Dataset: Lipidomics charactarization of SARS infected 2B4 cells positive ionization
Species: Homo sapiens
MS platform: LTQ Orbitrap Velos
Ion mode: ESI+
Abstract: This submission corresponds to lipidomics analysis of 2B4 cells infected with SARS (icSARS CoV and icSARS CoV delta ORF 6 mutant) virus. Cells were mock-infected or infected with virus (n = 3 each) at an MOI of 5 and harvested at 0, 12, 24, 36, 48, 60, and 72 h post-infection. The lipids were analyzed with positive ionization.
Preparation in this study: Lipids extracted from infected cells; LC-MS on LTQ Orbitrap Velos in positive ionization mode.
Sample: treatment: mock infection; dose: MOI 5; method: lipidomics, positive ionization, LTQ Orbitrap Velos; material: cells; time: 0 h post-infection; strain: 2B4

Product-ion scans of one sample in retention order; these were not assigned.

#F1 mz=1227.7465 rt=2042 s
m/z: 844.5950; 900.7051; 930.5971; 986.5692; 1006.6257; 1024.7142; 1042.6547; 1098.7574; 1154.6350; 1209.8665
norm. int.: 440; 356; 384; 415; 682; 528; 540; 429; 947; 999

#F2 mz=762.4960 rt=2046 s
m/z: 184.0073; 577.5350; 621.4878; 622.2377; 744.5821
norm. int.: 102; 157; 999; 35; 26

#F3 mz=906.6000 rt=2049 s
m/z: 184.1257; 604.5579; 605.7000; 646.5901; 821.6488; 870.7413; 888.6021; 889.7146; 894.5721; 901.0496
norm. int.: 150; 150; 198; 747; 173; 201; 999; 505; 447; 202

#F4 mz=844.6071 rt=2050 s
m/z: 264.2279; 490.5154; 502.4835; 503.5212; 504.5433; 520.5241; 521.5027; 659.5959; 682.5610; 826.5931
norm. int.: 765; 75; 803; 93; 187; 861; 156; 999; 87; 76

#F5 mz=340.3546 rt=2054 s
m/z: 135.0668; 247.2139; 265.2381; 266.2424; 283.1963; 284.1676; 304.2891; 305.3586; 322.3082; 323.2953
norm. int.: 81; 152; 286; 111; 86; 148; 534; 105; 999; 240

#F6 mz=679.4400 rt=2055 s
m/z: 184.0214; 185.0317; 186.0290; 567.3379; 595.4028; 605.3611; 607.3375; 623.3879; 661.4455; 662.4915
norm. int.: 925; 179; 32; 130; 179; 67; 60; 999; 789; 29

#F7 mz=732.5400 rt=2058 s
m/z: 184.0290; 185.0094; 186.0109; 714.3749
norm. int.: 999; 266; 108; 12

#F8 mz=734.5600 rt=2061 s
m/z: 183.9963; 184.9925; 186.0742; 480.3420; 496.3115; 549.4635; 593.4771; 691.5130; 716.5153; 717.5989
norm. int.: 999; 59; 56; 194; 41; 75; 85; 38; 131; 17

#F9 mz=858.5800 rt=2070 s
m/z: 183.9981; 184.9723; 186.0651; 283.0678; 571.3240; 651.5562; 673.5240; 771.5054; 840.5998; 841.5583
norm. int.: 999; 201; 40; 44; 25; 29; 135; 66; 56; 30

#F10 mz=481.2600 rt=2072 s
m/z: 287.0898; 340.2452; 368.1636; 369.1789; 424.2851; 425.2440; 445.2659; 446.2804; 463.1764; 464.2930
norm. int.: 20; 19; 32; 59; 113; 258; 999; 44; 76; 24

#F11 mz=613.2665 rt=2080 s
m/z: 239.1818; 269.2328; 327.2550; 339.9502; 488.4769; 501.3337; 556.3632; 557.3260; 594.6286; 596.1349
norm. int.: 385; 24; 163; 148; 40; 25; 83; 324; 67; 999

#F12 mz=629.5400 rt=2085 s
m/z: 267.1318; 271.2128; 289.2058; 341.2635; 342.2782; 343.2805; 345.2576; 555.5072; 573.4125; 611.5465
norm. int.: 54; 94; 70; 999; 437; 255; 221; 36; 47; 55

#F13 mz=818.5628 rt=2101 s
m/z: 184.0005; 184.8580; 522.3393; 523.4249; 524.4216; 619.5278; 633.5517; 634.2745; 759.4417; 800.5801
norm. int.: 999; 31; 55; 84; 35; 61; 984; 37; 113; 54

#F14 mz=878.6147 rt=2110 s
m/z: 184.0835; 536.4690; 577.6086; 579.5778; 605.5142; 695.5845; 819.5037; 820.4732; 860.6020; 861.7061
norm. int.: 39; 286; 68; 56; 51; 202; 999; 134; 892; 51

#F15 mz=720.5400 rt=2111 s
m/z: 184.0022; 184.9906; 185.9917; 336.1516; 359.2086; 360.1903; 362.1828; 579.4946; 596.4935; 702.5248
norm. int.: 999; 276; 90; 21; 64; 15; 226; 22; 27; 98

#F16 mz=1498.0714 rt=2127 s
m/z: 692.5104; 718.5530; 732.5759; 780.5453; 781.4236; 794.5857; 806.6593; 901.7089; 963.6945; 1439.1066
norm. int.: 50; 769; 111; 999; 20; 120; 56; 55; 43; 69

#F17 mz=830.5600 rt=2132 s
m/z: 184.0352; 631.5781; 645.5850; 646.5141; 647.4992; 668.6703; 769.4844; 770.5237; 771.4819; 812.6127
norm. int.: 999; 192; 139; 60; 60; 36; 31; 380; 328; 52

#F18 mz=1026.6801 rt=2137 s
m/z: 520.4806; 521.6287; 522.5796; 540.5544; 702.7536; 864.6624; 991.0912; 997.0010; 1008.6580; 1009.6334
norm. int.: 56; 216; 142; 74; 59; 78; 98; 55; 999; 128

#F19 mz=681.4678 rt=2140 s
m/z: 251.0932; 259.0619; 543.3801; 545.3933; 557.5177; 561.3810; 597.4125; 607.3759; 625.3846; 663.4666
norm. int.: 51; 63; 280; 188; 191; 559; 48; 91; 308; 999

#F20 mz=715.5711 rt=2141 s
m/z: 184.0092; 184.9936; 573.5297; 574.5009; 575.3743; 656.4381; 697.5656
norm. int.: 816; 34; 78; 999; 15; 53; 117

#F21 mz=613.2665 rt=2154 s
m/z: 239.1768; 269.1986; 327.2531; 339.9519; 501.3165; 556.4302; 557.3657; 595.5876; 596.2542; 596.8820
norm. int.: 359; 43; 194; 150; 96; 41; 999; 274; 770; 39

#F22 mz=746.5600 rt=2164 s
m/z: 184.0257; 185.0116; 186.0143; 359.2170; 362.2044; 386.2357; 388.2337; 605.5281; 622.5247; 728.4905
norm. int.: 999; 220; 92; 66; 70; 48; 279; 68; 31; 96

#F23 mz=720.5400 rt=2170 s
m/z: 183.9931; 184.9916; 185.9969; 336.1816; 360.1685; 362.1854; 364.2133; 385.2385; 579.5602; 702.4830
norm. int.: 999; 283; 100; 850; 36; 68; 66; 405; 50; 192

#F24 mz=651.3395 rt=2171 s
m/z: 184.0322; 277.2487; 295.2676; 322.0073; 341.3080; 357.0382; 595.3824; 632.8183; 633.7075; 634.3482
norm. int.: 73; 81; 880; 402; 111; 42; 514; 50; 135; 999

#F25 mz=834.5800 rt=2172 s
m/z: 183.9956; 184.9977; 186.0154; 563.4147; 627.5513; 647.4385; 649.5909; 676.4431; 747.4797; 816.5227
norm. int.: 999; 211; 59; 40; 34; 53; 248; 46; 267; 55

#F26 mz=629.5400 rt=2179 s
m/z: 267.2084; 271.2095; 289.2128; 341.2809; 342.2805; 343.2738; 345.2515; 555.4424; 573.3418; 611.4680
norm. int.: 58; 87; 69; 999; 496; 270; 241; 71; 146; 69

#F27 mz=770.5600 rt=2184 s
m/z: 184.0143; 184.9836; 379.3230; 392.2708; 627.5710; 628.5438; 629.5515; 646.6130; 711.5198; 752.5264
norm. int.: 999; 116; 44; 43; 35; 39; 362; 50; 52; 63

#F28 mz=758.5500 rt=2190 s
m/z: 184.0084; 184.9990; 186.0148; 617.5635; 699.5254; 740.5303
norm. int.: 999; 246; 105; 11; 23; 12

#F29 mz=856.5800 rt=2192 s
m/z: 184.0257; 570.4659; 657.5978; 671.5925; 672.5186; 673.5134; 769.5776; 796.5205; 797.5388; 838.5110
norm. int.: 999; 23; 101; 45; 22; 30; 55; 131; 114; 61

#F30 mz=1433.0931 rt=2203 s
m/z: 685.6716; 703.5924; 717.6804; 730.5610; 744.6801; 833.7391; 886.8318; 913.6239; 914.5602; 1374.1272
norm. int.: 20; 624; 25; 776; 102; 11; 11; 999; 18; 22

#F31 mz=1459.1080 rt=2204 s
m/z: 685.6426; 703.5848; 717.5970; 756.5470; 757.3547; 770.5699; 859.7778; 880.5398; 939.6167; 940.4923
norm. int.: 21; 582; 32; 790; 25; 88; 24; 22; 999; 17

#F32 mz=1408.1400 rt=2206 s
m/z: 686.5894; 703.5764; 704.6023; 705.5973; 717.6443; 718.5979; 719.6757; 886.6465; 887.6515; 888.6509
norm. int.: 31; 596; 999; 558; 29; 42; 25; 290; 723; 554

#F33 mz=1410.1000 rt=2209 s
m/z: 703.5839; 704.5972; 705.5317; 706.5553; 707.5427; 720.5137; 721.6134; 888.8414; 889.6425; 890.6282
norm. int.: 588; 608; 81; 706; 624; 96; 68; 60; 870; 999

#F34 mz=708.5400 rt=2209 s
m/z: 184.0284; 185.0305; 186.0112; 350.2122; 359.3290; 652.5110; 690.6031
norm. int.: 999; 326; 144; 62; 21; 33; 11

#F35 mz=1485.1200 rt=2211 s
m/z: 703.5999; 704.5784; 717.5629; 780.5432; 781.6266; 782.6067; 796.5981; 963.6488; 964.6427; 965.6353
norm. int.: 487; 68; 38; 56; 113; 790; 101; 45; 141; 999

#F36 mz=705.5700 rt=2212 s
m/z: 183.9990; 184.9916; 186.0096; 687.5554
norm. int.: 999; 311; 134; 181

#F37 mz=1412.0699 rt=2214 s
m/z: 704.6604; 705.5923; 706.5543; 707.5240; 708.5618; 720.5940; 889.5996; 890.6508; 891.6605; 892.6345
norm. int.: 63; 70; 999; 95; 91; 132; 82; 95; 141; 79

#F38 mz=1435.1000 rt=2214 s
m/z: 703.5870; 704.6125; 705.5798; 730.5695; 731.5532; 732.5441; 746.6316; 913.6852; 914.6166; 915.6122
norm. int.: 621; 107; 77; 84; 124; 743; 66; 72; 191; 999

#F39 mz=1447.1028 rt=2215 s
m/z: 703.5726; 706.6343; 707.5940; 717.6708; 740.6270; 741.6210; 744.5253; 758.5217; 847.7123; 927.6084
norm. int.: 513; 30; 33; 39; 50; 37; 797; 70; 24; 999

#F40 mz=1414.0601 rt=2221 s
m/z: 706.5776; 707.5516; 708.5466; 720.5641; 721.5575; 722.5646; 889.6774; 890.6425; 891.6646; 1355.0065
norm. int.: 583; 999; 602; 75; 130; 81; 32; 62; 52; 68

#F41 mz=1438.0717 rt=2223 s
m/z: 705.9182; 706.5609; 720.6030; 732.5875; 733.5668; 734.6209; 746.6129; 917.7081; 918.7700; 1379.1461
norm. int.: 69; 863; 111; 999; 87; 98; 128; 116; 68; 80

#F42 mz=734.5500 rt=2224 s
m/z: 183.9937; 184.9883; 185.9817; 359.2311; 376.2296; 716.4282
norm. int.: 999; 268; 106; 21; 64; 17

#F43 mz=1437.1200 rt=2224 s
m/z: 703.5746; 704.6046; 705.5983; 731.5549; 732.5637; 733.5641; 734.5702; 915.6873; 916.6332; 917.6248
norm. int.: 372; 575; 325; 199; 413; 782; 444; 401; 999; 764

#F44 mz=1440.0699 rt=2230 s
m/z: 706.5290; 707.5575; 708.5601; 721.5798; 732.5605; 733.5739; 734.5800; 747.6029; 748.6085; 1381.0374
norm. int.: 601; 919; 487; 110; 539; 999; 707; 121; 78; 128

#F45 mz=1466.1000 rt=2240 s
m/z: 706.5671; 732.5687; 733.5775; 734.5896; 746.6328; 747.6044; 748.5959; 760.6082; 916.7133; 1407.0839
norm. int.: 46; 634; 999; 651; 95; 165; 102; 71; 72; 60

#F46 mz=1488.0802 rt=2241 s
m/z: 706.5457; 720.6636; 732.5558; 746.6051; 756.5751; 770.5703; 782.5919; 796.7013; 965.7324; 1429.1415
norm. int.: 739; 119; 613; 84; 575; 91; 999; 148; 78; 76

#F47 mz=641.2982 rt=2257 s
m/z: 249.1933; 267.2079; 339.9643; 420.2304; 528.2746; 583.3212; 584.3278; 585.3374; 622.7970; 624.2127
norm. int.: 30; 626; 195; 27; 32; 50; 423; 199; 31; 999

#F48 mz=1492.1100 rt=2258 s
m/z: 732.5640; 733.6082; 734.5736; 746.6713; 747.6647; 758.5984; 759.5910; 760.5901; 773.6799; 1432.9958
norm. int.: 620; 929; 498; 120; 111; 573; 999; 839; 148; 141

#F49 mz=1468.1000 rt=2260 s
m/z: 732.6189; 733.6028; 734.5959; 735.5881; 736.5750; 748.6472; 764.5526; 765.5741; 947.8048; 948.7611
norm. int.: 268; 731; 999; 706; 258; 140; 113; 128; 96; 132

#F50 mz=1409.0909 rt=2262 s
m/z: 703.6207; 704.7136; 705.6484; 706.5693; 707.2531; 717.7355; 720.5790; 886.7795; 889.6039; 890.6842
norm. int.: 620; 23; 34; 680; 34; 38; 71; 24; 999; 22

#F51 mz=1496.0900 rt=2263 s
m/z: 706.4869; 732.5544; 746.6052; 764.5637; 765.5270; 778.5481; 790.5801; 915.6392; 947.7170; 1437.1360
norm. int.: 29; 775; 110; 999; 18; 110; 37; 61; 42; 52

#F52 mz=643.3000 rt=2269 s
m/z: 250.2261; 267.2424; 268.2259; 269.2314; 340.1079; 341.1214; 342.0450; 586.4960; 624.4925; 626.2024
norm. int.: 25; 307; 117; 167; 43; 48; 99; 21; 25; 999

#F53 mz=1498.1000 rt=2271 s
m/z: 732.5490; 733.5698; 734.5834; 746.6069; 764.6175; 765.5809; 766.5837; 779.6010; 780.6211; 1439.1251
norm. int.: 652; 717; 341; 99; 410; 831; 999; 103; 105; 147

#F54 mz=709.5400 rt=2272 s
m/z: 184.0203; 185.0221; 186.0148; 187.0008; 625.4534; 653.4855; 691.5643
norm. int.: 999; 451; 338; 49; 38; 25; 14

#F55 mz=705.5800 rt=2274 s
m/z: 183.9992; 184.9929; 186.1010; 687.6429
norm. int.: 999; 266; 95; 135

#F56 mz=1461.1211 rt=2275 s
m/z: 703.5914; 717.6884; 728.6368; 729.5927; 732.5695; 758.5841; 772.6288; 915.6249; 941.6365; 1402.1643
norm. int.: 495; 28; 27; 157; 174; 834; 83; 209; 999; 27

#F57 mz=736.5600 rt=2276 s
m/z: 124.9985; 184.0721; 185.0757; 186.0764; 187.0797; 188.0807
norm. int.: 12; 999; 392; 416; 87; 23

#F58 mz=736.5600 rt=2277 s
m/z: 184.0242; 185.0056; 186.0319; 187.0118; 188.0120; 351.2865; 482.4209; 595.5447; 677.4861; 718.5775
norm. int.: 999; 479; 528; 133; 23; 13; 14; 68; 36; 27

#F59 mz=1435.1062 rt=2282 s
m/z: 685.6081; 703.5902; 717.6509; 732.5594; 733.8119; 746.6653; 835.6853; 886.6665; 889.6338; 915.6107
norm. int.: 28; 655; 28; 723; 21; 95; 18; 19; 20; 999

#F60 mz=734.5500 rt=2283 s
m/z: 184.0308; 185.0270; 186.0303
norm. int.: 999; 301; 130

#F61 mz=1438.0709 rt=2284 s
m/z: 705.6324; 706.5645; 720.6559; 732.5675; 733.7047; 746.6546; 889.6826; 915.6278; 917.7157; 1379.0432
norm. int.: 32; 917; 136; 999; 38; 129; 52; 65; 29; 46

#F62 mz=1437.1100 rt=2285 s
m/z: 703.6908; 704.6497; 705.5708; 718.6346; 732.6726; 733.6273; 734.5671; 915.6196; 916.6357; 917.6755
norm. int.: 356; 751; 356; 97; 355; 736; 503; 318; 999; 616

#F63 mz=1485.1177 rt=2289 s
m/z: 702.6464; 703.5854; 717.5950; 732.5743; 733.5317; 752.5696; 753.6211; 782.5879; 796.5913; 965.6368
norm. int.: 21; 545; 33; 35; 31; 41; 36; 810; 82; 999

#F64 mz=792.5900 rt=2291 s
m/z: 184.0092; 184.9836; 605.5700; 606.5878; 607.5797; 623.5670; 650.5547; 651.5460; 733.4824; 774.6293
norm. int.: 999; 47; 23; 32; 170; 17; 24; 170; 31; 20

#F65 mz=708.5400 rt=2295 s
m/z: 184.0001; 184.9926; 185.9968; 652.3505
norm. int.: 999; 333; 138; 19

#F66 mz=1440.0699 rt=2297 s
m/z: 706.5762; 707.5703; 708.5769; 720.6609; 721.5888; 732.5715; 733.5813; 734.5666; 747.6011; 1381.0376
norm. int.: 454; 993; 519; 105; 164; 619; 999; 595; 115; 125

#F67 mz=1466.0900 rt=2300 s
m/z: 732.5868; 733.5665; 734.5626; 746.5676; 747.5986; 748.6514; 760.7087; 916.7211; 917.6572; 1407.0955
norm. int.: 572; 999; 569; 77; 139; 73; 33; 53; 47; 57

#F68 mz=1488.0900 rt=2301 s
m/z: 706.5906; 720.5779; 732.5824; 756.5958; 782.6006; 796.6285; 889.6476; 965.6909; 967.7134; 1429.0673
norm. int.: 793; 109; 60; 69; 999; 179; 47; 65; 41; 60

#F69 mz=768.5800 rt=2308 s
m/z: 184.0113; 185.0114; 186.0240; 613.5937; 625.4960; 626.5372; 627.5364; 709.5590; 750.6392; 751.4857
norm. int.: 999; 241; 93; 12; 41; 26; 289; 18; 22; 14

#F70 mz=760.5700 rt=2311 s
m/z: 184.0100; 185.0062; 186.0197
norm. int.: 999; 291; 110

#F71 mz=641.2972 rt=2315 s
m/z: 249.2220; 267.2068; 339.9807; 584.4113; 622.6517; 623.6159; 624.2647
norm. int.: 35; 676; 213; 10; 23; 87; 999

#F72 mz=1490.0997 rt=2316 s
m/z: 707.6245; 732.5879; 746.6068; 758.6013; 772.5966; 783.6914; 784.6047; 915.6399; 941.6493; 1431.0743
norm. int.: 20; 874; 123; 999; 145; 30; 22; 46; 54; 61

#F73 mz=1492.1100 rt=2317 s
m/z: 732.5896; 733.5654; 734.5853; 747.6151; 758.6077; 759.5870; 760.5876; 773.5952; 774.6409; 1433.1361
norm. int.: 548; 803; 481; 130; 508; 999; 634; 130; 77; 100

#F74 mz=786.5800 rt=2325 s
m/z: 184.0351; 185.0180; 186.0165; 187.0185; 645.5146; 663.5201; 727.5771; 743.4898
norm. int.: 999; 257; 127; 18; 141; 13; 40; 160

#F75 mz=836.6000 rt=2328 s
m/z: 183.9980; 185.0055; 185.9911; 523.4805; 553.3509; 651.5557; 818.6569
norm. int.: 999; 201; 50; 16; 10; 285; 18

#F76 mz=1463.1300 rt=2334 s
m/z: 704.6144; 705.6028; 719.6741; 758.5712; 759.5736; 772.6348; 861.6694; 941.6581; 942.6669; 943.6338
norm. int.: 35; 585; 33; 999; 65; 84; 26; 870; 58; 30

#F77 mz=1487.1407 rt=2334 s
m/z: 703.6852; 705.6152; 719.7196; 782.6065; 783.5871; 784.6503; 796.6194; 965.6589; 966.6787; 967.7162
norm. int.: 52; 594; 35; 996; 57; 79; 88; 999; 65; 85

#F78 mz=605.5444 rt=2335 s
m/z: 149.1038; 247.2035; 249.2155; 265.2026; 266.2264; 267.2238; 321.2325; 341.2455; 531.5529; 549.3518
norm. int.: 62; 218; 81; 999; 106; 446; 245; 114; 181; 436

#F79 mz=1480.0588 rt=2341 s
m/z: 720.5923; 721.5587; 722.5679; 734.6180; 735.6718; 748.7278; 758.6664; 759.6459; 760.6982; 943.7545
norm. int.: 586; 751; 455; 151; 138; 145; 341; 999; 525; 115

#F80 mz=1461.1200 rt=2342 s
m/z: 702.6749; 703.5818; 717.6691; 756.5419; 758.6019; 759.6563; 772.6448; 939.7076; 941.6481; 1402.0835
norm. int.: 27; 522; 40; 37; 755; 37; 64; 27; 999; 22

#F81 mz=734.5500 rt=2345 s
m/z: 184.0142; 185.0175; 186.0185; 350.2098; 385.3203; 497.2983; 716.5064
norm. int.: 999; 331; 126; 67; 21; 13; 12

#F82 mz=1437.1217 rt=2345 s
m/z: 704.6423; 705.5820; 719.5618; 732.5363; 733.5520; 746.5593; 888.7660; 915.5955; 916.6729; 1378.1515
norm. int.: 34; 701; 38; 991; 28; 104; 23; 999; 24; 17

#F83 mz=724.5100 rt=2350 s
m/z: 359.2371; 360.2430; 361.2463; 364.2560; 365.2491; 366.2540; 583.5350; 648.4373; 668.3848; 706.5182
norm. int.: 171; 304; 229; 709; 999; 560; 51; 23; 118; 349

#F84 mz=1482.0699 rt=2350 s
m/z: 716.5405; 721.6161; 722.7145; 723.5009; 735.5676; 736.6237; 759.6123; 760.6030; 761.6907; 762.6100
norm. int.: 441; 970; 475; 759; 564; 510; 846; 594; 999; 432

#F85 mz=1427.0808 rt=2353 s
m/z: 705.6833; 706.6251; 707.6221; 720.6729; 721.6409; 722.6962; 903.6229; 904.6653; 905.7192; 1368.2167
norm. int.: 280; 554; 398; 490; 999; 183; 219; 608; 628; 75

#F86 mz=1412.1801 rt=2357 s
m/z: 705.6136; 706.6230; 707.6220; 719.8012; 720.6254; 721.6373; 888.6945; 889.6825; 890.6742; 891.6841
norm. int.: 505; 999; 555; 22; 68; 38; 175; 510; 471; 17

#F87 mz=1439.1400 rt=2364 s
m/z: 705.6199; 706.6025; 707.5865; 732.5670; 733.5754; 734.5795; 747.6241; 915.6525; 916.6515; 917.6666
norm. int.: 279; 822; 509; 724; 999; 517; 131; 312; 749; 624

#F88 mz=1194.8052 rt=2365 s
m/z: 563.2407; 619.2838; 675.3466; 729.2429; 731.4120; 785.2442; 841.3177; 897.3289; 899.6010; 953.5094
norm. int.: 149; 186; 319; 575; 521; 999; 893; 541; 115; 161

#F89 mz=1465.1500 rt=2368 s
m/z: 705.6940; 706.6239; 707.5842; 732.5390; 733.5988; 758.5496; 759.5897; 760.5741; 942.6320; 943.6415
norm. int.: 287; 685; 406; 351; 365; 581; 999; 506; 762; 680

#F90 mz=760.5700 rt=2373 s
m/z: 184.0328; 185.0103; 186.0181; 376.3248
norm. int.: 999; 286; 112; 19

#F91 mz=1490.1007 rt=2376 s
m/z: 705.6514; 706.6054; 732.5979; 746.6091; 758.6006; 772.6300; 784.6534; 785.6370; 967.6757; 968.6992
norm. int.: 126; 176; 907; 132; 999; 141; 284; 215; 173; 232

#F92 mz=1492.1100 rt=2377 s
m/z: 732.5651; 733.5780; 734.5640; 758.6121; 759.5957; 760.5907; 773.6748; 785.6342; 786.6173; 969.6978
norm. int.: 586; 859; 546; 597; 999; 667; 176; 229; 201; 144

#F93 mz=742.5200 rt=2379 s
m/z: 184.0310; 599.5479; 600.5684; 601.5189; 602.2537; 683.4897
norm. int.: 141; 88; 140; 999; 41; 34

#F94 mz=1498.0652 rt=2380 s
m/z: 706.6182; 707.6037; 732.6125; 740.5856; 758.6882; 766.5999; 791.6239; 792.6372; 793.6833; 975.7458
norm. int.: 290; 358; 478; 494; 410; 999; 408; 714; 418; 331

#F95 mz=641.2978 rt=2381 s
m/z: 249.1875; 267.2001; 339.9685; 355.2420; 570.5007; 584.3612; 585.3853; 622.4692; 623.6305; 624.2756
norm. int.: 32; 709; 239; 34; 49; 102; 359; 36; 246; 999

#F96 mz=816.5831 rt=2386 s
m/z: 183.9973; 184.8099; 506.3618; 550.3514; 605.5596; 631.5822; 675.5742; 756.5075; 757.5828; 798.6326
norm. int.: 999; 16; 28; 155; 22; 143; 186; 10; 16; 17

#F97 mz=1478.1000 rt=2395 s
m/z: 720.5938; 732.5735; 734.5901; 746.5948; 758.5872; 760.6179; 772.6053; 903.7185; 941.6627; 1419.1038
norm. int.: 841; 384; 104; 456; 999; 72; 126; 50; 60; 75

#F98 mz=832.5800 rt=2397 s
m/z: 183.9856; 184.8818; 633.5536; 647.5869; 648.4753; 649.6077; 772.5078; 773.6085; 774.5824; 814.5552
norm. int.: 999; 24; 46; 42; 29; 27; 179; 246; 21; 23

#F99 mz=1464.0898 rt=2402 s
m/z: 705.5150; 706.5319; 732.5282; 746.5415; 758.5513; 759.5554; 772.6750; 941.6398; 942.6259; 1405.0402
norm. int.: 136; 508; 999; 170; 639; 178; 88; 173; 204; 67

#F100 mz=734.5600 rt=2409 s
m/z: 183.9972; 184.9999; 185.9840; 350.2602; 498.3210
norm. int.: 999; 283; 114; 12; 11

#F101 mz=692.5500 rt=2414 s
m/z: 184.0304; 185.0208; 186.0060; 450.3220; 451.2881; 452.2955; 551.5107; 635.4083; 636.4506; 692.5505
norm. int.: 999; 254; 106; 13; 32; 30; 45; 16; 118; 46

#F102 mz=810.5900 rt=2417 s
m/z: 183.9912; 185.0005; 186.0161; 528.3233; 625.5121; 669.5623
norm. int.: 999; 121; 27; 21; 15; 17

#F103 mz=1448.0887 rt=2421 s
m/z: 690.5524; 691.4532; 704.6004; 716.5750; 732.5747; 758.6005; 772.5911; 873.5859; 941.7640; 1389.0502
norm. int.: 746; 34; 99; 122; 125; 999; 129; 34; 85; 62

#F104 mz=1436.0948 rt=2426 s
m/z: 690.5481; 691.2201; 704.5797; 716.5517; 720.5446; 746.5927; 760.5708; 873.6376; 929.6538; 1377.0609
norm. int.: 836; 23; 124; 78; 60; 999; 137; 43; 80; 60

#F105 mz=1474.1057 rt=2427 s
m/z: 690.5696; 704.5963; 716.5988; 758.5990; 772.6785; 784.6035; 798.6544; 873.7029; 967.7410; 1415.1063
norm. int.: 700; 109; 275; 305; 48; 999; 127; 42; 77; 77

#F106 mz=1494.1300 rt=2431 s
m/z: 734.6893; 746.5749; 747.5927; 748.5892; 760.6338; 761.6184; 762.6643; 930.6836; 931.7386; 1435.1910
norm. int.: 27; 517; 999; 529; 88; 149; 68; 55; 38; 55

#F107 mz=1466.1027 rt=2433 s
m/z: 720.5840; 732.5004; 733.5766; 734.5567; 746.5927; 747.6543; 759.5784; 760.6080; 929.6992; 1407.1508
norm. int.: 902; 73; 111; 198; 999; 74; 74; 193; 71; 78

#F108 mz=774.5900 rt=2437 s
m/z: 184.0078; 184.9972; 186.0058; 387.3892; 388.2496; 390.2645; 414.2555; 416.3093; 633.5164; 756.5140
norm. int.: 999; 287; 92; 39; 101; 36; 71; 30; 19; 45

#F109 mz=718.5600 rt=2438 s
m/z: 184.0177; 185.0025; 186.0330; 477.3376; 575.6060; 576.5668; 577.5413; 700.5532; 718.5571
norm. int.: 999; 109; 30; 11; 13; 15; 128; 21; 11

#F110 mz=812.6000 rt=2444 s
m/z: 184.0046; 184.9976; 186.0088; 523.4368; 605.5428; 627.5662; 671.6172; 753.5002; 769.5392; 794.6228
norm. int.: 999; 230; 70; 17; 26; 320; 36; 149; 40; 28

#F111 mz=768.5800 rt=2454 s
m/z: 183.9979; 185.0015; 186.0143; 527.3521; 528.3514; 585.4967; 625.5378; 626.5862; 627.5400; 709.4986
norm. int.: 999; 187; 60; 62; 37; 156; 60; 95; 746; 858

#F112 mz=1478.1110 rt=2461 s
m/z: 692.6310; 693.5341; 706.5448; 720.5828; 732.5425; 746.5887; 758.6019; 760.6099; 772.6868; 785.6249
norm. int.: 130; 237; 134; 198; 991; 999; 177; 198; 133; 143

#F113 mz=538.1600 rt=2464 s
m/z: 281.0353; 282.0465; 283.0455; 504.1657; 505.1258; 519.5000; 520.3166; 521.1708
norm. int.: 84; 42; 109; 29; 354; 29; 93; 999

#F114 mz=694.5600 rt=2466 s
m/z: 184.0226; 185.0202; 186.0220; 637.4527; 638.4569; 676.6629
norm. int.: 999; 322; 146; 28; 204; 11

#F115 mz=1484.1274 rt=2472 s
m/z: 692.6003; 706.6340; 716.5910; 717.5781; 718.6160; 766.6208; 767.7209; 768.6757; 780.6366; 792.6273
norm. int.: 621; 126; 147; 183; 812; 659; 234; 135; 121; 999

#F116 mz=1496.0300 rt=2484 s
m/z: 703.6941; 704.5612; 716.6716; 730.6473; 766.7020; 780.5424; 792.5925; 793.6387; 804.7472; 975.8561
norm. int.: 369; 550; 357; 376; 756; 809; 999; 458; 356; 455

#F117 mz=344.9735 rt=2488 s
m/z: 121.1400; 233.0944; 285.2096; 288.2718; 289.1784; 298.2445; 313.2374; 327.1945; 328.2309; 328.9661
norm. int.: 99; 999; 135; 449; 141; 190; 991; 632; 135; 153

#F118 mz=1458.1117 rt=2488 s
m/z: 692.5490; 693.2008; 706.6077; 716.6068; 766.6049; 767.6476; 780.6249; 875.7202; 949.7217; 1399.1497
norm. int.: 999; 38; 115; 36; 741; 54; 119; 35; 89; 60
